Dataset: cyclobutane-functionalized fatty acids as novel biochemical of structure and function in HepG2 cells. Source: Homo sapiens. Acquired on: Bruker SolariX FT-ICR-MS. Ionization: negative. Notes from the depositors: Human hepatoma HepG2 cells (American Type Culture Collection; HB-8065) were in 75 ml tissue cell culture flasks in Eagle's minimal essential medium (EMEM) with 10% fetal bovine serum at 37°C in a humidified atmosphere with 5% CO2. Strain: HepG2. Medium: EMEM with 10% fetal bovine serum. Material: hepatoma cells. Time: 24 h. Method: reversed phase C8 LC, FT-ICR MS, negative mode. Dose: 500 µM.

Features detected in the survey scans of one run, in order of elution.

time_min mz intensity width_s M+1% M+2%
25.69 1505.978 1.4e5 12 101 -
25.69 1527.987 1.4e5 10 109 -
25.70 1555.993 1.4e5 8 - -
25.70 808.491 1.4e5 11 - -
25.70 1533.001 1.2e5 7 - -
25.70 370.257 7.8e4 17 - -
25.72 741.536 1.4e5 12 - -
25.72 740.554 1.2e5 7 - -
25.72 271.194 7.8e4 22 - -
25.73 741.484 1.2e5 9 - -
25.75 1480.823 1.2e5 6 - -
25.76 270.859 1.5e5 38 - -
25.76 747.575 1.2e5 22 - -
25.76 813.507 1.1e5 31 - -
25.76 773.562 9.4e4 5 - -
25.78 981.097 1.0e5 7 - -
25.79 444.802 1.2e5 7 - -
25.79 1657.047 1.2e5 14 - -
25.79 661.491 1.1e5 11 - -
25.79 713.520 1.1e5 10 - -
25.79 687.530 7.2e4 17 - -
25.81 697.466 1.1e5 14 - -
25.84 275.531 7.0e4 12 - -
25.87 1555.002 1.2e5 15 - -
25.90 866.524 1.5e5 46 - -
25.91 729.551 1.1e5 12 - -
25.94 941.584 1.5e5 7 - -
25.94 636.545 1.4e5 12 - -
25.94 690.525 1.3e5 8 - -
25.96 858.589 1.3e5 13 - -
25.96 850.537 1.0e5 9 - -
25.96 981.098 9.5e4 5 - -
25.97 1030.672 1.4e5 8 77 -
25.97 859.667 1.1e5 12 - -
25.99 1493.030 1.5e5 12 - -
26.00 816.600 1.4e5 10 - -
26.00 673.467 1.3e5 17 - -
26.00 258.186 6.9e4 24 - -
26.03 773.562 1.1e5 8 - -
26.03 395.265 7.4e4 10 - -
26.05 249.532 9.8e4 72 - -
26.06 1520.000 1.4e5 13 91 -
26.06 395.279 1.3e5 19 - -
26.06 1470.990 1.1e5 6 - -
26.08 741.484 1.4e5 28 - -
26.08 748.534 1.3e5 25 - -
26.08 779.545 1.3e5 7 - -
26.08 647.453 1.1e5 29 - -
26.08 1005.616 9.3e4 7 - -
26.08 370.257 7.5e4 6 - -
26.09 791.483 9.0e4 6 - -
26.11 740.462 1.2e5 7 - -
26.11 740.550 1.1e5 15 - -
26.11 786.491 1.1e5 9 - -
26.12 1550.037 1.3e5 13 - -
26.12 903.571 9.3e4 12 - -
26.12 262.187 8.9e4 13 - -
26.14 610.550 1.4e5 9 - -
26.15 988.663 1.2e5 5 - -
26.17 1471.998 1.5e5 6 - -
26.18 844.585 1.1e5 29 - -
26.18 774.492 1.1e5 12 - -
26.18 748.533 1.1e5 6 - -
26.18 749.570 8.7e4 12 - -
26.18 725.476 8.3e4 9 - -
26.20 818.571 1.3e5 12 - -
26.21 713.497 1.4e5 13 - -
26.23 1557.008 1.4e5 15 - -
26.23 859.667 1.3e5 17 - -
26.23 993.660 1.1e5 4 - -
26.23 1101.231 8.8e4 5 - -
26.23 373.791 5.4e4 9 - -
26.24 856.563 9.3e4 6 - -
26.26 747.575 1.2e5 10 - -
26.26 673.468 1.0e5 13 - -
26.27 1548.026 1.4e5 29 - -
26.27 767.465 1.1e5 6 - -
26.27 153.516 7.8e4 13 - -
26.29 511.401 1.2e5 15 105 -
26.29 1443.022 1.1e5 13 - -
26.30 992.659 1.4e5 12 - -
26.30 829.513 1.3e5 26 - -
26.30 965.670 8.7e4 5 - -
26.32 238.178 1.3e5 13 - -
26.32 748.535 1.2e5 31 - -
26.32 1413.031 1.1e5 13 - -
26.32 740.551 1.0e5 8 - -
26.33 1578.059 1.3e5 12 - -
26.35 370.257 9.8e4 17 - -
26.35 148.112 6.7e4 13 - -
26.38 808.491 1.4e5 30 - -
26.38 1414.029 1.2e5 5 - -
26.42 762.511 1.4e5 14 - -
26.42 1556.007 1.3e5 18 - -
26.42 976.663 8.5e4 6 - -
26.47 748.569 1.0e5 16 - -
26.50 716.468 1.3e5 5 - -
26.50 859.668 1.2e5 7 - -
26.50 667.540 1.2e5 13 - -
26.50 262.858 7.1e4 22 - -
26.51 986.685 1.4e5 7 - -
26.51 285.548 6.0e4 8 - -
26.54 358.257 1.2e5 16 - -
26.54 344.257 1.0e5 10 72 -
26.54 750.569 1.0e5 7 - -
26.56 960.669 1.1e5 4 - -
26.57 143.312 8.7e4 16 - -
26.57 1421.029 8.4e4 9 - -
26.59 1505.999 1.4e5 6 116 -
26.59 148.515 1.4e5 17 - -
26.59 742.457 1.4e5 9 - -
26.59 335.585 7.8e4 5 - -
26.60 718.530 1.2e5 13 - -
26.60 486.725 7.5e4 6 97 -
26.60 148.716 6.0e4 6 - -
26.62 805.515 1.1e5 17 - -
26.62 264.195 9.9e4 24 - -
26.62 371.767 9.2e4 15 - -
26.63 1420.031 1.5e5 15 - -
26.63 981.099 1.1e5 23 - -
26.63 866.525 1.1e5 8 - -
26.63 248.191 1.0e5 20 - -
26.63 831.552 9.5e4 5 - -
26.64 1501.028 1.4e5 7 - -
26.64 247.524 1.0e5 7 - -
26.66 731.567 1.4e5 17 68 -
26.66 788.544 1.1e5 17 - -
26.69 792.556 1.2e5 13 - -
26.70 829.558 1.1e5 6 - -
26.75 773.563 1.2e5 45 - -
26.75 742.579 9.9e4 7 - -
26.76 700.485 9.4e4 14 - -
26.78 734.541 1.3e5 13 - -
26.78 859.604 1.3e5 60 - -
26.78 717.577 1.2e5 14 - -
26.78 1174.245 1.2e5 7 - -
26.79 807.575 1.3e5 59 - -
26.81 1046.700 1.2e5 5 - -
26.84 728.507 1.3e5 22 - -
26.84 743.499 1.3e5 6 - -
26.84 708.599 1.2e5 7 - -
26.84 856.607 1.2e5 13 - -
26.84 729.510 1.0e5 15 - -
26.84 764.505 1.0e5 5 - -
26.85 856.562 1.3e5 14 - -
26.85 650.596 8.9e4 6 - -
26.85 844.510 8.7e4 16 - -
26.87 704.508 9.0e4 14 - -
26.87 833.579 8.5e4 5 - -
26.88 792.516 1.4e5 10 - -
26.88 831.552 1.1e5 13 - -
26.90 719.572 1.5e5 13 - -
26.90 649.877 6.2e4 5 - -
26.91 778.546 1.3e5 11 - -
26.91 878.567 1.1e5 7 - -
26.91 1441.054 1.0e5 16 115 -
26.93 831.537 9.2e4 6 - -
26.94 285.548 7.8e4 23 - -
26.97 902.566 1.4e5 19 - -
26.99 919.698 1.2e5 8 84 -
26.99 669.553 1.2e5 6 - -
27.00 694.556 1.3e5 16 - -
27.00 770.561 1.1e5 10 - -
27.03 714.492 9.0e4 5 - -
27.05 805.497 1.3e5 13 - -
27.05 764.505 1.1e5 6 - -
27.05 1581.075 1.1e5 7 - -
27.05 649.922 8.5e4 7 - -
27.08 709.595 9.0e4 9 - -
27.08 230.881 7.7e4 9 - -
27.09 1417.122 9.9e4 6 - -
27.11 833.578 1.2e5 17 - -
27.14 842.649 1.4e5 7 - -
27.15 748.535 8.8e4 6 - -
27.15 383.278 7.3e4 12 - -
27.20 1247.259 1.1e5 4 - -
27.20 778.549 9.7e4 10 - -
27.23 279.532 6.4e4 12 - -
27.26 981.099 1.3e5 21 - -
27.26 769.502 1.2e5 15 - -
27.26 802.520 1.1e5 25 - -
27.26 848.499 1.0e5 17 - -
27.27 856.562 1.4e5 13 - -
27.27 777.510 1.1e5 10 - -
27.27 285.548 6.9e4 8 - -
27.30 669.089 7.9e4 6 - -
27.32 706.621 1.4e5 11 - -
27.32 779.534 1.1e5 8 - -
27.32 701.517 8.5e4 12 - -
27.33 856.607 1.0e5 7 - -
27.35 747.532 1.4e5 40 - -
27.38 743.493 1.4e5 22 - -
27.41 830.602 1.1e5 20 - -
27.44 772.548 1.1e5 13 - -
27.44 844.586 8.1e4 9 - -
27.45 1539.121 1.3e5 7 - -
27.45 818.571 1.2e5 6 - -
27.45 833.578 9.7e4 6 - -
27.45 371.779 8.6e4 21 - -
27.47 726.528 1.1e5 20 - -
27.47 256.197 1.0e5 10 - -
27.48 768.466 1.4e5 6 - -
27.48 769.591 1.2e5 6 - -
27.48 1608.040 1.1e5 7 - -
27.48 285.548 8.1e4 9 - -
27.50 371.265 1.1e5 20 - -
27.50 512.745 9.9e4 13 103 -
27.50 504.070 8.7e4 13 116 -
27.51 153.719 1.3e5 24 - -
27.51 742.581 9.5e4 9 - -
27.51 153.920 6.2e4 10 - -
27.54 1584.034 1.5e5 21 - -
27.54 256.864 1.3e5 30 - -
27.54 802.521 9.9e4 26 - -
27.54 148.515 8.0e4 17 - -
27.56 796.557 1.3e5 6 - -
27.57 844.584 1.3e5 6 - -
27.57 832.532 1.2e5 25 - -
27.57 805.515 9.7e4 13 - -
27.57 247.524 6.8e4 8 - -
27.60 1585.038 1.2e5 15 - -
27.60 858.655 1.2e5 25 - -
27.60 479.476 6.2e4 5 - -
27.62 859.604 1.3e5 7 - -
27.63 856.607 1.2e5 11 - -
27.69 814.560 1.4e5 28 - -
27.71 883.602 1.4e5 44 - -
27.71 764.506 1.3e5 14 - -
27.72 271.866 6.7e4 6 - -
27.72 267.531 6.3e4 7 - -
27.75 720.635 9.5e4 11 - -
27.75 714.494 8.6e4 4 - -
27.75 813.526 7.3e4 4 - -
27.75 738.493 6.3e4 5 - -
27.77 271.531 1.1e5 47 - -
27.77 285.548 6.6e4 15 - -
27.78 847.558 1.0e5 14 - -
27.80 796.569 9.0e4 4 - -
27.81 770.570 9.4e4 4 - -
27.83 831.552 1.3e5 12 - -
27.83 258.858 1.3e5 100 - -
27.83 831.595 1.2e5 7 - -
27.84 719.500 1.4e5 38 - -
27.84 814.519 1.4e5 30 - -
27.84 804.542 1.3e5 13 - -
27.84 277.210 9.2e4 92 - -
27.86 753.546 8.7e4 4 - -
27.87 840.555 1.0e5 14 - -
27.87 259.193 6.8e4 12 - -
27.89 773.563 1.2e5 9 - -
27.92 720.510 1.2e5 5 - -
27.95 717.512 8.1e4 13 - -
27.96 1467.043 1.3e5 16 - -
27.96 744.574 1.2e5 20 - -
27.96 143.715 1.2e5 23 - -
27.96 777.510 1.1e5 7 - -
27.96 372.285 1.1e5 20 - -
27.96 827.542 9.1e4 12 - -
27.96 256.867 6.8e4 21 - -
27.98 1421.038 1.1e5 7 - -
27.98 805.561 8.7e4 6 - -
27.99 1492.049 1.4e5 15 - -
27.99 267.531 5.4e4 7 - -
28.01 359.265 1.4e5 21 - -
28.01 813.527 1.2e5 5 - -
28.02 143.915 6.2e4 7 - -
28.04 844.585 8.2e4 9 - -
28.05 1547.992 1.4e5 6 - -
28.05 1396.282 1.0e5 4 - -
28.07 770.570 9.4e4 4 - -
28.08 864.528 1.1e5 15 - -
28.08 718.466 1.0e5 12 - -
28.08 722.534 8.9e4 8 - -
28.10 1502.038 1.4e5 17 - -
28.10 1532.082 1.3e5 19 - -
28.11 1506.061 1.3e5 24 - -
28.13 805.560 1.1e5 8 - -
28.13 788.526 1.1e5 4 - -
28.13 276.189 7.2e4 7 - -
28.14 833.579 1.1e5 35 - -
28.19 797.570 1.1e5 13 - -
28.25 749.549 1.1e5 12 - -
28.26 649.373 8.0e4 11 - -
28.29 794.531 1.4e5 25 - -
28.29 264.867 1.0e5 17 - -
28.30 794.570 1.3e5 10 - -
28.30 949.722 1.0e5 7 - -
28.39 904.699 1.4e5 9 - -
28.41 877.681 8.9e4 7 - -
28.54 444.380 7.6e4 4 - -
28.56 1001.750 1.4e5 9 - -
28.57 443.878 7.9e4 14 - -
28.72 849.696 1.4e5 5 - -
28.74 795.594 7.0e4 8 - -
28.75 742.522 1.2e5 16 - -
28.75 934.671 1.1e5 7 - -
28.77 397.796 6.0e4 11 - -
28.80 768.537 1.4e5 18 - -
28.80 794.499 1.1e5 14 - -
28.80 962.700 9.9e4 6 - -
28.81 967.768 1.0e5 13 - -
28.83 828.555 1.3e5 28 - -
28.84 804.511 1.3e5 18 - -
28.84 397.294 1.3e5 20 - -
28.86 795.524 1.3e5 17 - -
28.86 857.543 9.4e4 5 - -
28.87 671.068 1.1e5 22 - -
28.90 1029.778 1.3e5 8 - -
28.92 1005.779 1.2e5 9 - -
29.10 749.564 1.3e5 6 - -
29.11 1047.684 1.4e5 11 92 -
29.11 815.544 1.2e5 7 - -
29.13 937.699 1.2e5 9 - -
29.19 317.942 8.3e4 5 - -
29.26 337.937 5.9e4 7 - -
29.34 329.935 6.8e4 6 - -
29.37 994.783 1.0e5 4 - -
29.38 995.797 1.1e5 6 - -
29.38 888.713 9.1e4 7 - -
29.40 827.083 9.0e4 25 - -
29.43 326.615 1.1e5 7 87 -
29.45 327.286 1.4e5 11 - -
29.50 671.068 1.0e5 20 - -
29.50 327.621 8.7e4 7 - -
29.51 318.614 1.2e5 10 66 -
29.55 347.280 1.1e5 8 60 -
29.59 958.783 1.4e5 18 - -
29.60 814.541 1.3e5 10 - -
29.60 1017.756 1.1e5 8 - -
29.62 969.780 9.5e4 7 - -
29.62 857.587 8.9e4 14 - -
29.68 503.928 1.1e5 10 - -
29.84 985.807 1.3e5 6 - -
29.84 1021.810 1.2e5 13 80 -
29.92 827.082 1.3e5 15 - -
29.95 980.770 1.1e5 13 - -
29.96 815.542 1.2e5 9 - -
29.96 257.201 8.5e4 30 - -
29.99 770.523 1.1e5 26 - -
30.02 830.591 7.6e4 6 - -
30.10 806.571 8.4e4 6 - -
30.22 829.558 9.1e4 16 - -
30.23 742.522 1.4e5 22 - -
30.23 671.068 1.2e5 34 - -
30.25 838.535 8.3e4 21 - -
30.31 815.543 1.4e5 19 - -
30.32 854.569 1.3e5 24 - -
30.34 981.100 7.5e4 5 - -
30.35 743.526 9.6e4 11 - -
30.55 768.536 1.2e5 14 - -
30.55 798.583 8.0e4 4 - -
30.56 829.558 1.2e5 23 - -
30.56 980.770 1.2e5 9 - -
30.62 982.784 9.6e4 12 - -
30.64 766.521 1.2e5 39 - -
30.64 1025.789 1.1e5 17 - -
30.65 718.523 1.4e5 57 - -
30.65 778.531 1.4e5 48 - -
30.65 815.544 1.4e5 22 - -
30.65 830.591 1.0e5 8 - -
30.77 798.581 1.1e5 25 - -
30.78 858.594 9.0e4 6 - -
30.80 768.536 1.3e5 13 - -
30.80 742.522 1.1e5 20 - -
30.80 830.549 1.0e5 6 - -
30.81 956.768 1.1e5 10 - -
30.87 258.858 5.9e4 24 - -
30.95 774.510 9.8e4 12 - -
30.99 742.523 1.1e5 6 - -
31.04 852.554 8.2e4 7 - -
31.05 671.067 9.4e4 13 - -
31.08 804.544 1.2e5 6 - -
31.11 858.654 1.3e5 7 - -
31.11 858.587 1.1e5 13 - -
31.14 772.569 1.2e5 34 - -
31.16 827.083 1.3e5 68 - -
31.16 459.196 7.6e4 13 - -
31.17 774.509 8.3e4 16 - -
31.25 858.601 1.2e5 7 - -
31.25 742.523 1.0e5 16 - -
31.26 793.515 1.1e5 19 - -
31.28 857.652 1.3e5 56 - -
31.32 806.571 1.1e5 49 - -
31.32 847.559 9.4e4 9 - -
31.34 776.544 8.1e4 11 - -
31.37 772.569 1.1e5 24 - -
31.40 815.543 9.9e4 18 - -
31.44 804.558 9.7e4 7 - -
31.59 830.591 1.4e5 22 - -
31.61 882.596 9.4e4 6 - -
31.68 768.537 1.1e5 7 - -
31.70 827.084 1.1e5 26 - -
31.73 858.602 1.2e5 13 - -
31.76 815.543 1.0e5 8 - -
31.87 671.067 1.2e5 12 - -
31.89 776.544 7.6e4 10 - -
31.89 258.858 6.0e4 14 - -
31.99 766.520 1.0e5 13 - -
31.99 830.591 1.0e5 6 - -
32.07 852.554 8.6e4 4 - -
